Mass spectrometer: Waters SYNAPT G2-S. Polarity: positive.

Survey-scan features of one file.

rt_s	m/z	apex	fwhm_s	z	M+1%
57	186.058	4.7e4	359	1	14
57	580.272	1.1e4	9	-	-
57	393.309	7.1e3	8	-	-
57	268.263	6.0e3	11	-	-
57	409.283	4.1e3	8	-	-
57	512.414	3.9e3	11	-	-
57	407.337	3.3e3	6	-	-
59	301.141	3.1e4	51	-	-
61	494.324	3.1e4	9	-	-
61	272.295	2.0e4	11	-	-
61	640.395	9.3e3	13	-	-
61	516.304	6.2e3	9	-	-
64	316.321	9.1e4	9	1	20
64	766.531	1.9e4	11	-	-
64	810.556	1.1e4	9	-	-
64	545.342	9.6e3	9	-	-
64	333.335	9.2e3	9	-	-
66	520.338	4.4e4	9	1	29
66	678.478	2.7e4	9	-	-
66	642.330	1.8e4	43	1	34
66	722.504	1.6e4	9	-	-
68	326.378	2.1e5	6	-	-
68	590.426	2.5e4	8	-	-
68	634.452	1.9e4	6	-	-
68	595.372	4.4e3	32	2	40
70	767.406	1.7e4	13	-	-
70	546.400	1.6e4	8	-	-
70	502.373	1.2e4	6	-	-
70	546.356	8.1e3	6	-	-
72	767.390	9.4e3	14	1	40
76	496.340	4.7e5	8	1	24
76	751.395	4.9e4	8	-	-
76	518.322	4.6e4	8	-	-
76	735.419	2.6e4	6	1	45
76	478.328	2.2e4	8	1	26
76	534.296	1.7e4	8	-	-
78	582.273	4.8e4	27	1	27
78	402.358	1.6e4	23	1	26
78	600.284	1.1e4	32	1	29
78	372.348	1.0e4	17	-	-
